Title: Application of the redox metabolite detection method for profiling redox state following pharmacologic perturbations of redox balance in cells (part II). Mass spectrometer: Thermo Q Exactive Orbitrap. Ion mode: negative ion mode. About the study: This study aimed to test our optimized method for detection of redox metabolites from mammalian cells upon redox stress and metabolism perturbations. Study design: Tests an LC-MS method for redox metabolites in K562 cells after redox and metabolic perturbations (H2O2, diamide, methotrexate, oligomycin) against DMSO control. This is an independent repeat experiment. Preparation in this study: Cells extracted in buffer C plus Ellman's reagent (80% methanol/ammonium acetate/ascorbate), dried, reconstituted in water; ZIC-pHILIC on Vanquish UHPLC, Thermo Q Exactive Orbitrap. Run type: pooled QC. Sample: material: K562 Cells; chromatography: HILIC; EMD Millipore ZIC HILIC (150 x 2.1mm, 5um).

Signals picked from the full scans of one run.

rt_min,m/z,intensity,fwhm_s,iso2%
3.52,410.961,9.8e6,18,8
3.52,120.999,5.5e6,32,-
3.52,307.113,3.2e6,30,-
3.52,228.127,1.7e6,28,-
3.52,87.045,1.2e6,19,-
3.59,168.067,4.2e6,13,-
3.62,126.968,1.7e7,11,-
3.62,526.863,1.9e6,18,-
3.62,430.928,1.9e6,21,-
3.62,876.869,1.6e6,19,30
3.66,292.965,1.5e7,22,13
3.66,338.958,9.2e6,21,13
3.66,854.888,3.2e6,17,35
3.66,426.908,2.8e6,22,-
3.66,291.957,2.3e6,21,-
3.66,426.962,2.0e6,18,-
3.66,170.958,1.9e6,19,-
3.66,185.961,1.6e6,28,-
3.66,426.977,1.2e6,17,-
3.66,212.965,1.1e6,23,-
3.70,426.938,4.0e8,23,13
3.70,122.991,1.8e7,17,-
3.70,289.954,4.1e6,23,-
3.70,123.009,2.3e6,26,-
3.70,114.968,1.4e6,23,-
3.71,382.948,2.5e6,26,-
3.73,184.961,1.2e8,28,9
3.73,154.963,4.6e7,28,10
3.73,126.968,1.9e7,13,8
3.73,110.991,1.8e7,19,-
3.73,142.963,3.1e6,23,-
3.73,230.947,3.0e6,26,-
3.73,136.004,2.8e6,26,-
3.73,229.954,2.1e6,16,-
3.73,94.981,1.6e6,43,-
3.73,261.959,1.3e6,22,-
3.73,177.023,1.2e6,15,-
3.77,82.996,2.4e6,40,-
3.77,139.989,1.1e6,6,-
3.79,289.102,3.2e6,24,-
3.80,822.914,4.3e6,19,-
3.80,129.019,1.4e6,11,-
3.84,824.911,1.2e6,11,-
3.87,228.951,3.2e7,26,-
3.87,812.924,3.1e6,15,-
3.87,153.989,1.4e6,15,-
3.91,494.891,2.0e6,19,-
3.94,110.991,2.7e7,13,-
3.94,257.959,1.9e6,4,-
3.94,394.923,1.7e6,8,-
3.98,135.986,5.2e6,32,-
3.98,258.008,1.6e6,11,-
3.98,258.998,1.6e6,6,-
3.98,277.996,1.5e6,5,-
3.98,197.982,1.4e6,8,-
3.98,257.936,1.4e6,5,-
3.98,123.999,1.1e6,8,-
4.01,122.991,4.0e7,19,-
4.01,228.996,1.5e6,10,-
4.01,416.948,1.4e6,23,-
4.05,139.989,2.0e7,15,-
4.05,241.974,2.0e6,6,-
4.05,87.995,1.5e6,13,-
4.08,259.970,2.9e6,8,-
4.08,234.970,2.6e6,9,-
4.08,258.016,1.8e6,20,-
4.08,306.968,1.7e6,6,-
4.12,177.979,2.8e6,19,-
4.12,164.989,2.1e6,21,-
4.12,233.986,1.6e6,7,-
4.12,395.172,1.3e6,13,-
4.14,258.998,2.3e6,17,-
4.16,154.985,1.1e7,21,-
4.16,197.481,2.8e6,13,-
4.16,257.936,2.8e6,13,-
4.16,258.008,2.6e6,6,-
4.16,395.015,1.7e6,15,-
4.16,234.985,1.4e6,6,-
4.16,286.971,1.2e6,13,-
4.19,168.984,3.4e6,66,-
4.19,205.974,3.2e6,11,-
4.23,257.870,3.0e6,19,-
4.23,212.018,2.9e6,36,-
4.23,394.755,1.8e6,6,-
4.26,135.986,7.6e6,40,-
4.26,201.992,4.8e6,42,-
4.26,229.016,2.8e6,17,-
4.26,395.995,2.4e6,11,-
4.28,257.996,2.6e7,48,-
4.28,307.004,1.6e6,11,-
4.30,110.991,4.5e7,23,-
4.30,205.987,1.5e7,49,-
4.30,257.963,1.1e7,34,-
4.30,233.982,9.7e6,33,-
4.30,215.995,6.8e6,49,-
4.30,171.015,6.3e6,42,-
4.30,162.002,5.7e6,40,-
4.30,124.987,3.5e6,45,-
4.30,234.970,2.6e6,8,-
4.30,200.013,2.1e6,28,-
4.30,352.981,1.7e6,11,-
4.30,305.978,1.2e6,6,-
4.33,153.993,1.4e7,34,-
4.33,232.993,5.8e6,15,-
4.33,151.981,5.7e6,47,-
4.33,257.959,5.3e6,18,-
4.33,308.991,5.0e6,12,-
4.33,201.002,4.6e6,45,-
4.33,262.983,3.3e6,21,-
4.33,202.987,3.2e6,36,-
4.33,273.969,2.0e6,11,-
4.35,225.997,4.0e6,25,-
4.37,139.989,3.2e7,25,-
4.37,277.976,8.3e6,40,-
4.37,170.995,7.9e6,49,-
4.37,275.973,6.6e6,45,-
4.37,257.872,3.8e6,16,-
4.37,261.990,2.6e6,23,-
4.37,168.046,2.5e6,34,-
4.37,82.996,2.3e6,11,-
4.37,395.180,1.9e6,8,-
4.37,395.057,1.3e6,6,-
4.40,232.974,2.1e7,47,-
4.40,261.973,7.0e6,25,-
4.40,174.984,4.6e6,47,-
4.40,243.985,4.0e6,5,-
4.40,139.985,3.9e6,47,-
4.40,164.989,3.1e6,36,-
4.40,301.012,2.0e6,25,-
4.40,233.986,1.7e6,13,-
4.44,231.983,3.0e7,46,-
4.44,213.992,2.1e7,45,-
4.44,123.994,5.1e6,47,-
4.44,201.021,4.1e6,47,-
4.44,134.007,3.8e6,23,-
4.44,184.023,2.5e6,40,-
4.44,258.025,2.0e6,8,-
4.44,153.988,1.7e6,13,-
4.44,278.983,1.5e6,13,-
4.46,304.978,7.8e6,47,-
4.47,199.010,1.9e7,51,-
4.47,154.985,1.2e7,32,-
4.47,274.980,1.0e7,46,-
4.47,244.973,8.8e6,47,-
4.47,175.010,5.9e6,21,-
4.47,205.974,3.3e6,15,-
4.47,258.999,3.1e6,4,-
4.47,241.974,2.7e6,13,-
4.47,189.979,2.6e6,11,-
4.47,258.548,1.2e6,8,-
4.49,261.532,2.2e6,47,-
4.51,153.997,1.2e8,53,-
4.51,350.976,8.0e7,48,-
4.51,303.975,5.3e7,46,-
4.51,394.993,2.1e7,49,-
4.51,124.994,1.1e7,53,-
4.51,216.979,7.8e6,49,-
4.51,321.985,5.4e6,21,-
4.51,276.982,5.4e6,25,-
4.51,245.982,4.9e6,42,-
4.51,394.756,2.6e6,16,-
4.51,812.924,2.5e6,13,-
4.51,228.996,2.3e6,13,-
4.51,307.004,2.3e6,6,-
4.51,112.987,2.1e6,8,-
4.51,352.981,2.0e6,6,-
4.51,260.969,2.0e6,6,-
4.51,262.977,1.8e6,6,-
4.51,105.022,1.4e6,8,-
4.51,259.966,1.4e6,8,-
4.54,791.945,1.4e8,36,-
4.54,197.987,1.2e8,49,-
4.54,793.942,2.8e7,36,-
4.54,138.020,1.5e7,47,-
4.54,214.987,4.6e6,42,-
4.54,229.959,4.4e6,17,-
4.54,258.028,3.8e6,11,-
4.54,87.996,3.8e6,25,-
4.54,159.985,3.7e6,19,-
4.54,226.008,3.5e6,4,-
4.54,257.955,2.5e6,14,-
4.54,88.105,2.4e6,23,-
4.54,185.969,2.4e6,38,-
4.54,395.053,2.4e6,13,-
4.54,87.995,2.3e6,51,-
4.54,228.008,2.2e6,21,-
4.54,277.995,2.1e6,36,-
4.56,230.982,9.7e6,33,-
4.56,261.524,1.5e6,47,-
4.58,257.982,3.6e9,48,-
4.58,152.989,2.7e8,53,-
4.58,122.991,6.5e7,42,-
4.58,110.991,5.0e7,15,-
4.58,200.018,2.9e7,49,-
4.58,261.980,2.8e7,45,-
4.58,260.988,2.8e7,46,-
4.58,140.982,2.4e7,47,-
4.58,394.939,2.0e7,48,-
4.58,276.988,9.5e6,39,-
4.58,203.995,8.6e6,47,-
